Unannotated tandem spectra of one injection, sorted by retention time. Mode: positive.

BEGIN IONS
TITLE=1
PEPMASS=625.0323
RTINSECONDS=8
623.031 338
622.029 999
558.016 60
541.008 43
540.005 151
477.988 64
475.994 40
455.986 34
413.977 42
393.969 40
END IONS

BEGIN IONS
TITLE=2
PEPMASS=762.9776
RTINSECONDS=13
739.939 124
723.017 89
721.953 89
677.956 115
654.863 93
623.034 260
622.029 999
602.024 213
552.856 93
540.014 146
527.903 93
483.950 104
469.918 127
456.229 138
411.934 109
377.928 100
343.005 118
333.958 138
331.000 133
315.956 113
262.978 98
260.190 95
250.944 87
232.920 89
218.976 122
185.130 133
146.075 93
142.101 91
END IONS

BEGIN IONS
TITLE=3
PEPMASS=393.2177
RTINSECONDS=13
390.943 134
361.277 159
356.927 185
335.958 130
332.961 273
327.258 169
325.267 177
315.955 173
314.952 232
307.249 128
296.941 181
260.958 128
241.960 130
240.957 419
224.943 157
221.984 205
220.980 244
219.985 220
218.983 999
203.964 187
202.973 220
201.971 267
200.970 875
184.957 159
183.964 193
182.962 873
143.015 149
82.984 142
END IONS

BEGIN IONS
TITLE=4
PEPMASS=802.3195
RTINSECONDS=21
461.203 42
460.201 151
381.070 65
298.150 40
270.943 77
269.948 41
268.945 510
163.060 54
119.089 64
118.087 999
END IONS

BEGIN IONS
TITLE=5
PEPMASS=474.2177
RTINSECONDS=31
284.100 56
274.092 69
258.118 61
256.082 50
238.073 75
226.070 66
165.051 30
133.105 112
133.060 75
132.102 999
127.041 38
97.031 49
86.098 278
END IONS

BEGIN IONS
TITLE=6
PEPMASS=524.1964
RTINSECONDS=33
183.084 111
182.081 859
166.058 144
165.055 999
148.047 36
147.043 155
137.078 76
136.076 730
123.044 175
119.049 77
END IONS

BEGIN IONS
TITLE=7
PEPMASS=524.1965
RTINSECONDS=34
183.084 150
182.081 999
166.057 96
165.055 985
147.044 134
137.078 72
136.076 743
123.044 173
119.048 71
END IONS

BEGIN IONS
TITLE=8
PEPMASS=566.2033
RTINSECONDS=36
406.004 103
405.136 140
404.138 175
403.134 271
401.100 103
385.119 234
381.081 115
332.130 190
295.079 103
282.075 386
276.075 128
265.072 156
264.072 315
258.078 129
222.057 159
220.026 149
204.047 213
202.996 110
183.085 273
183.042 105
182.082 999
166.057 144
165.053 910
147.044 312
145.048 103
137.078 129
136.074 737
123.044 165
END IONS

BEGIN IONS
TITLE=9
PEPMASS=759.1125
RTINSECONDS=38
624.032 37
623.031 135
622.027 999
540.006 39
396.075 39
182.080 38
138.090 158
122.068 51
121.065 334
END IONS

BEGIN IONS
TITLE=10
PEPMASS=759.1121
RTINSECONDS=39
624.032 43
623.032 148
622.027 999
540.006 60
182.081 48
138.091 204
121.065 315
END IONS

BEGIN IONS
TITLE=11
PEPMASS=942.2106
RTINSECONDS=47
687.030 110
651.121 126
615.212 112
615.156 261
614.157 274
613.156 999
611.087 180
608.487 151
595.151 236
539.149 120
538.130 187
501.042 129
500.052 218
485.119 234
484.118 342
411.080 112
409.079 205
405.966 120
386.038 122
356.068 120
355.074 674
306.040 131
289.038 118
235.009 137
231.039 228
211.023 108
199.072 118
112.052 149
END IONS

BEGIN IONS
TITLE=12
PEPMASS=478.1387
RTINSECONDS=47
355.071 166
308.093 109
307.082 183
289.086 87
243.046 71
238.063 67
235.017 94
231.043 262
209.006 87
199.073 184
181.052 90
179.050 101
177.031 249
164.042 164
163.039 999
145.027 79
142.051 95
142.033 75
140.017 136
139.038 246
135.047 86
133.057 224
130.048 237
123.045 76
122.030 89
117.040 71
116.033 87
84.047 114
END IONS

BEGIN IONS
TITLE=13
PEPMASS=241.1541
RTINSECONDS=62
241.153 999
212.929 110
204.914 84
196.095 239
194.908 79
186.966 78
176.106 66
170.913 69
168.105 63
161.923 59
158.096 59
153.043 87
152.056 375
147.075 92
146.061 120
136.908 68
135.034 140
134.057 129
132.960 69
130.932 59
128.111 106
125.990 63
120.056 61
118.900 72
104.953 83
100.118 72
100.022 85
98.098 72
END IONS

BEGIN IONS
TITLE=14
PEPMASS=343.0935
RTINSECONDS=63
231.042 40
153.041 76
152.057 999
151.074 104
135.029 201
130.051 44
110.035 38
END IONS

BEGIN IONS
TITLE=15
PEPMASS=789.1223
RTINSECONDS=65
624.030 34
623.032 167
622.029 999
540.006 38
168.101 243
152.079 92
151.075 860
END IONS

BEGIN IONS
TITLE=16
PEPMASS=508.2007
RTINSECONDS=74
425.286 54
369.111 71
343.112 52
298.079 47
297.074 46
290.958 46
273.944 52
229.076 49
222.050 46
213.128 55
207.076 54
203.025 63
186.026 46
180.968 50
167.089 266
166.086 882
160.923 52
152.086 58
150.064 56
149.061 122
135.034 60
132.960 53
121.086 84
120.080 999
107.050 47
103.056 77
97.034 73
85.030 48
END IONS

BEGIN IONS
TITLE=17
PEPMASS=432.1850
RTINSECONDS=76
396.141 94
385.075 171
369.100 77
359.972 80
269.085 96
211.021 79
209.088 86
206.025 79
204.025 89
201.089 93
200.055 72
192.065 149
186.105 105
185.013 108
178.019 84
167.088 182
167.021 79
166.087 656
159.002 84
153.059 79
152.056 156
149.060 136
142.000 79
131.051 70
121.084 147
120.081 999
107.048 87
87.048 84
END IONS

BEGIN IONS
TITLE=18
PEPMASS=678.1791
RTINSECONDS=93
660.175 230
622.027 167
585.142 349
531.124 374
428.101 207
428.034 185
410.035 215
393.074 250
341.056 207
339.064 954
322.066 205
321.053 488
306.073 200
288.054 159
250.096 192
236.036 999
231.040 273
203.011 162
192.994 258
189.032 192
177.031 579
167.016 175
163.039 159
138.055 164
137.067 225
136.060 976
130.053 180
107.052 164
END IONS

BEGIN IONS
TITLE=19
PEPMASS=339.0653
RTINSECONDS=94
321.027 69
278.936 67
260.098 72
260.065 65
231.067 79
230.146 97
226.122 106
222.130 72
201.015 94
199.120 80
186.074 62
181.107 99
174.117 70
161.062 85
155.021 107
148.118 60
137.064 243
136.062 999
130.055 92
123.083 74
119.037 114
116.069 307
114.058 141
101.061 122
96.977 67
93.066 97
89.941 97
84.087 85
END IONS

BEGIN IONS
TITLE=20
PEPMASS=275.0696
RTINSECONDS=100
112.051 999
97.030 110
95.024 101
94.040 52
END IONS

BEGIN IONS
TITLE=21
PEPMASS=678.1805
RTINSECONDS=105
622.024 168
603.136 142
596.214 186
585.136 292
532.130 201
531.124 539
428.101 191
411.027 173
405.115 135
355.093 275
340.060 224
339.062 844
322.034 198
321.053 183
283.075 142
238.038 160
236.038 460
231.044 353
194.101 140
192.994 247
189.039 132
177.033 999
168.024 145
163.040 267
130.052 203
112.052 153
111.124 188
107.050 155
END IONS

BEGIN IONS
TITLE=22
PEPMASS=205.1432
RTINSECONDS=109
201.010 34
172.143 32
165.061 38
158.115 33
155.125 33
151.058 38
146.104 35
140.107 34
137.059 44
132.090 36
124.080 32
124.047 122
123.085 37
123.044 999
114.122 39
113.114 41
112.957 39
112.112 234
105.033 84
100.075 63
95.088 38
94.045 39
93.057 43
91.054 41
84.103 34
84.083 93
76.041 39
END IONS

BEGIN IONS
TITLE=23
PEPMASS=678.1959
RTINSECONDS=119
636.195 159
635.206 340
634.202 999
622.029 106
531.129 110
495.722 136
472.161 167
437.107 98
383.049 96
382.193 100
374.122 100
309.172 128
308.090 104
303.099 94
276.110 94
259.053 153
247.056 120
243.062 94
204.086 100
198.076 104
177.037 98
139.039 108
128.040 248
127.032 464
123.028 163
122.040 149
121.030 293
117.057 102
END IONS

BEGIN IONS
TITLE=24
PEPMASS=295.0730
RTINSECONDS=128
153.043 43
152.056 999
135.030 298
113.054 63
112.051 653
110.035 69
97.030 133
95.025 113
END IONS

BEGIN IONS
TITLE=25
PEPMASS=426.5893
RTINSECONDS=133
419.250 233
353.715 147
322.247 179
283.136 171
267.190 157
266.117 252
251.154 147
222.115 328
220.104 157
219.117 186
208.076 154
199.142 191
198.093 147
195.135 149
186.123 181
171.152 250
167.067 171
155.090 426
152.057 355
129.102 323
127.059 179
112.047 171
111.071 154
110.073 999
97.030 162
95.061 304
93.107 149
84.085 157
END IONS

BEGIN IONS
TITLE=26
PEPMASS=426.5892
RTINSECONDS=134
410.225 130
354.862 118
325.183 171
297.149 112
249.096 105
235.092 107
226.119 207
221.104 146
181.054 153
176.081 148
171.149 267
168.151 107
155.092 194
143.081 246
142.085 112
136.038 128
129.102 116
127.088 116
123.058 130
111.074 108
111.049 107
110.103 103
110.072 999
102.113 130
93.048 110
85.091 108
84.078 115
84.047 110
END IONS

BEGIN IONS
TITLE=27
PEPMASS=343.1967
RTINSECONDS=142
343.197 75
247.976 70
231.117 161
230.111 999
224.144 64
219.129 60
213.085 404
200.925 66
200.100 63
184.102 77
183.156 77
182.144 66
179.050 92
171.085 61
167.078 108
163.023 59
161.080 63
146.061 70
141.105 145
140.082 60
133.060 209
131.048 97
129.102 107
116.036 79
114.057 89
113.048 107
110.066 60
109.040 85
END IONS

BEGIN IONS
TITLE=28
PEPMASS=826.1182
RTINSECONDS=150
623.031 132
622.029 999
205.097 180
189.073 54
188.070 397
END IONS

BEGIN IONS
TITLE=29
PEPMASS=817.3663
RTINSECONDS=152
409.186 36
206.099 164
205.097 999
189.073 78
188.071 566
146.059 38
END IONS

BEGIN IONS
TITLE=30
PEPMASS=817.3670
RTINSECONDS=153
409.185 49
206.100 162
205.097 999
189.074 49
188.070 505
146.059 36
144.080 31
END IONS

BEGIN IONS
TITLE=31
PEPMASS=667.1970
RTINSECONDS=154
465.107 146
464.109 238
463.104 999
448.073 99
447.075 106
446.078 397
428.065 136
419.100 129
417.085 109
404.083 116
402.091 131
388.068 171
376.087 141
336.054 230
334.047 137
332.034 271
294.018 164
277.028 518
261.017 104
259.015 191
217.024 97
205.097 181
203.975 142
189.068 149
188.072 208
151.985 101
130.067 97
117.062 111
END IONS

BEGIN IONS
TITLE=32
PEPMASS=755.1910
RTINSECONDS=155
622.022 34
309.036 49
227.066 74
206.103 45
205.096 347
189.074 118
188.071 999
170.060 34
159.091 74
146.061 96
113.032 31
END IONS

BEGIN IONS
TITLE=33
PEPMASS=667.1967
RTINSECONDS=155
622.007 142
465.158 138
465.102 251
464.110 202
463.761 159
463.265 142
463.105 999
461.112 157
447.080 208
446.082 208
429.050 185
420.086 115
403.087 242
402.070 147
389.085 140
334.045 176
332.025 251
331.070 142
294.017 145
278.026 145
277.027 472
259.012 147
231.015 132
207.990 115
188.073 378
159.986 140
146.063 157
133.084 138
END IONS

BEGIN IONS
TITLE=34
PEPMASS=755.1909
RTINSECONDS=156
439.073 38
227.065 90
206.098 107
205.097 418
189.072 168
188.070 999
146.060 90
97.030 69
END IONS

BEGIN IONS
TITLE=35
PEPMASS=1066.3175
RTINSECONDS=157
1066.311 218
920.279 140
920.254 92
758.198 101
607.192 92
470.141 171
455.148 102
454.146 330
444.109 130
436.140 96
434.114 137
315.066 326
309.093 218
308.089 999
290.078 144
289.066 212
283.081 233
272.062 130
267.086 272
265.071 113
245.056 122
205.094 265
189.032 127
188.072 260
179.049 486
169.048 100
122.033 102
121.029 849
END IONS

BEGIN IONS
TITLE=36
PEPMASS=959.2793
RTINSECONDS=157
764.320 36
755.183 71
634.479 36
589.034 42
553.160 38
551.098 87
481.256 44
470.055 40
439.069 89
421.066 71
407.078 38
325.037 40
291.029 50
246.095 39
245.075 109
227.070 123
207.102 43
206.101 98
205.097 999
189.074 182
188.071 910
147.060 35
146.058 79
144.086 37
144.045 37
132.086 41
113.035 35
97.027 37
END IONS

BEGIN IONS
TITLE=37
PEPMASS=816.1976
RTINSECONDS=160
743.141 45
622.037 35
612.112 74
575.134 38
501.067 47
482.264 37
434.101 40
410.188 43
409.186 100
346.050 35
305.049 97
290.054 54
277.051 65
219.070 37
207.075 50
206.098 221
205.097 999
189.072 120
188.070 493
159.087 80
156.075 34
146.056 82
126.976 47
113.049 84
112.082 39
112.051 508
95.022 44
81.037 36
END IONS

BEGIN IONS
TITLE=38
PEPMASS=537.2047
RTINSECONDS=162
535.351 39
526.799 53
504.804 31
372.107 38
352.128 33
329.183 45
291.073 38
234.988 32
230.076 30
221.988 30
205.098 201
190.076 33
189.071 91
188.071 999
186.971 35
170.059 45
159.092 120
146.059 95
144.086 44
129.100 38
END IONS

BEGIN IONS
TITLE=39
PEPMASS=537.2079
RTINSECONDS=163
447.140 34
261.053 30
206.100 66
205.097 168
189.075 152
188.071 999
159.092 64
147.068 53
146.059 175
144.097 33
144.079 30
132.089 42
130.046 37
118.068 38
END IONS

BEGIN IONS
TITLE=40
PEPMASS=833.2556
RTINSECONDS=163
625.030 33
492.011 31
447.152 39
447.115 51
207.105 35
206.099 188
205.097 849
189.073 102
188.071 999
186.021 33
146.058 43
144.079 61
END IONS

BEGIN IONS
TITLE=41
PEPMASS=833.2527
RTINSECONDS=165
716.148 64
703.131 77
622.015 64
575.205 69
541.258 66
516.008 64
495.913 62
483.964 71
465.128 64
447.127 141
441.984 93
435.105 73
429.186 104
356.105 66
350.008 62
238.003 93
208.062 66
206.099 208
205.096 999
189.070 166
188.219 99
188.070 749
178.065 104
152.057 62
150.094 152
146.060 102
132.081 64
130.044 64
END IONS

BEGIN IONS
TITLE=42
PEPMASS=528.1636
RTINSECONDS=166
279.059 32
206.103 41
205.100 115
189.074 146
188.134 31
188.070 999
160.106 42
159.091 30
146.059 164
144.083 35
143.071 38
118.065 30
END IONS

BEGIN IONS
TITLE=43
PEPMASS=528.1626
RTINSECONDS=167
368.220 33
280.016 35
264.965 36
231.103 39
223.026 33
206.099 96
205.097 288
193.061 31
190.061 31
189.075 116
188.128 48
188.070 999
170.062 35
159.092 63
147.060 58
146.059 131
145.070 31
144.084 51
136.080 36
132.081 38
118.066 58
115.054 34
112.067 56
112.050 32
END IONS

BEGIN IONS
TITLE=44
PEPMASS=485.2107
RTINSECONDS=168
281.082 38
274.006 38
264.144 32
248.048 59
206.099 40
205.097 317
201.010 36
189.073 154
188.070 999
170.066 44
170.007 32
160.093 33
159.090 95
146.085 33
146.059 204
144.042 40
132.079 75
129.052 31
118.071 47
98.097 38
96.048 42
80.051 31
END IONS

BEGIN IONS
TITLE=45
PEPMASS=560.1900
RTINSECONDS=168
543.278 46
531.234 37
514.299 36
423.238 40
339.972 40
325.040 37
317.007 35
309.176 33
292.147 53
277.030 40
269.158 38
235.113 38
223.152 36
206.095 37
205.095 177
204.919 32
201.105 33
190.079 53
189.072 172
188.070 999
170.060 71
159.091 137
154.061 38
152.052 32
147.062 61
146.060 156
146.020 41
144.085 42
END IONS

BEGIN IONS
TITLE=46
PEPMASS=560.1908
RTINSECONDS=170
423.234 49
269.160 48
235.117 34
207.119 37
206.097 43
205.096 229
189.075 124
188.070 999
170.065 35
159.095 60
146.059 201
144.104 35
144.081 61
138.950 34
END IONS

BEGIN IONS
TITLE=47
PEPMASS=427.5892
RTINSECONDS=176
360.867 123
349.201 108
349.163 128
306.053 151
282.168 123
249.095 136
239.025 118
226.085 175
208.072 105
201.026 128
197.102 134
191.072 154
188.071 126
166.071 154
158.088 116
147.062 118
136.064 116
129.109 123
129.064 108
114.056 108
113.053 123
112.051 999
110.074 200
102.059 123
97.028 205
95.025 275
94.048 198
85.039 141
END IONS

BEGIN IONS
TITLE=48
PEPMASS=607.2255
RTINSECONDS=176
607.219 301
604.109 113
519.227 119
472.014 177
448.874 127
446.174 246
445.169 999
391.051 157
388.045 119
330.125 108
313.072 144
310.246 127
308.142 292
307.136 991
289.120 190
272.169 108
259.018 138
246.120 193
244.110 204
234.038 108
205.081 149
192.079 171
189.079 110
158.098 144
152.061 144
139.037 116
95.025 152
59.903 127
END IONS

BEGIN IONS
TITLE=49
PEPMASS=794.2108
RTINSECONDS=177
728.803 56
707.035 71
706.036 73
684.931 58
677.997 66
622.006 156
614.041 56
593.129 64
590.122 203
579.940 56
565.782 68
523.090 60
478.150 58
460.139 88
389.139 75
336.087 75
248.061 60
246.904 66
211.058 60
209.078 66
188.066 115
181.122 56
153.058 150
152.056 999
135.034 135
125.030 98
115.023 86
97.025 126
END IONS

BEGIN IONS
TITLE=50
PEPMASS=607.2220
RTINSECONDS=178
607.220 198
472.536 86
468.792 73
446.171 140
445.170 681
400.151 101
389.198 70
330.110 97
308.146 199
307.138 999
306.897 58
306.126 82
302.071 61
276.097 62
268.081 74
245.107 59
244.113 128
235.025 86
230.152 56
205.069 58
195.992 58
192.076 272
188.068 81
158.095 75
152.054 63
139.036 93
123.061 56
115.091 63
END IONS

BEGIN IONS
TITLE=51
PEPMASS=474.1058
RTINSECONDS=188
456.089 44
385.223 39
356.915 39
332.068 42
328.000 46
304.030 58
283.038 37
273.125 54
258.947 65
254.050 51
240.026 70
227.097 45
206.136 47
202.122 47
197.003 113
196.120 69
196.014 140
195.011 999
192.998 40
189.016 36
188.898 48
185.165 42
180.845 39
168.047 37
149.006 84
146.078 38
135.036 38
121.016 83
END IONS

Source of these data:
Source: Solanum tuberosum
MS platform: maXis Impact
Study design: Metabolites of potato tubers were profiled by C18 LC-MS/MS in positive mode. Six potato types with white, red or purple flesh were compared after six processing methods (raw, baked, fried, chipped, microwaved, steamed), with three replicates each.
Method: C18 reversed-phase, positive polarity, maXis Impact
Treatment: Microwaved
Material: potato tuber
Strain: Mountain Rose
Flesh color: Red
Project: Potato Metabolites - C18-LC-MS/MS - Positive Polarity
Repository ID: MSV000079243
